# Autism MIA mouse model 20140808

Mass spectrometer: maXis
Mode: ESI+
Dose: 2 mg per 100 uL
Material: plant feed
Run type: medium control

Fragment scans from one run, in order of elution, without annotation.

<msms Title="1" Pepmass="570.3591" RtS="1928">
<moz>104.102 151.108 184.073 330.045 341.338 344.062 510.113 528.030 560.229 570.355</moz>
<i>45 43 69 45 50 48 50 57 44 100</i>
</msms>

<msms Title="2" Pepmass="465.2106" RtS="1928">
<moz>238.963 290.891 365.142 383.157 384.160 401.165 419.176 437.190 438.194 442.196</moz>
<i>26 41 58 73 42 48 100 94 53 82</i>
</msms>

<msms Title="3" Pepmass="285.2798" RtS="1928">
<moz>116.000 206.884 215.205 226.885 240.104 243.143 260.914 261.911 266.177 285.276</moz>
<i>24 29 25 29 33 27 29 28 31 100</i>
</msms>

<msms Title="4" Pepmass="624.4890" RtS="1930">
<moz>142.052 142.933 237.096 239.805 371.152 473.747 507.278 530.588 600.764 621.284</moz>
<i>86 88 98 91 86 100 81 90 81 81</i>
</msms>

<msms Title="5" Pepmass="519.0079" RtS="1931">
<moz>76.921 104.105 184.074 185.079 217.100 339.287 357.301 385.154 408.058 498.492</moz>
<i>9 9 100 12 9 11 10 9 10 11</i>
</msms>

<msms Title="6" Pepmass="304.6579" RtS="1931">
<moz>104.119 150.990 211.200 226.175 245.889 269.024 284.089 291.926 292.236 302.093</moz>
<i>74 71 68 71 72 74 71 100 88 96</i>
</msms>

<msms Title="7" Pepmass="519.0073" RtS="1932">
<moz>119.864 121.100 148.188 184.073 314.288 328.991 360.185 497.178 498.499 517.298</moz>
<i>9 9 9 100 9 10 9 9 17 8</i>
</msms>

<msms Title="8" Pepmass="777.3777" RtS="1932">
<moz>123.113 150.849 191.130 366.147 518.358 523.387 611.896 661.465 667.870 756.352</moz>
<i>65 66 63 92 77 68 65 70 100 75</i>
</msms>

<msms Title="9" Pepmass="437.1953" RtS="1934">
<moz>117.089 164.974 174.969 184.072 316.989 323.802 350.862 371.161 392.283 437.193</moz>
<i>17 13 14 18 13 14 14 23 18 100</i>
</msms>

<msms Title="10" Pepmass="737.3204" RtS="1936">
<moz>109.078 116.082 180.102 247.245 262.256 309.008 310.260 385.158 477.367 737.320</moz>
<i>63 48 50 48 47 54 50 54 49 100</i>
</msms>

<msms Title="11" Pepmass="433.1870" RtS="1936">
<moz>325.070 354.155 359.208 369.137 387.147 405.158 413.318 426.194 428.177 429.147</moz>
<i>78 71 71 67 86 100 68 72 70 85</i>
</msms>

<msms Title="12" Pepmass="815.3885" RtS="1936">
<moz>184.075 185.074 239.245 286.986 342.301 359.030 688.995 707.865 789.444 813.688</moz>
<i>100 40 24 35 28 36 24 24 23 54</i>
</msms>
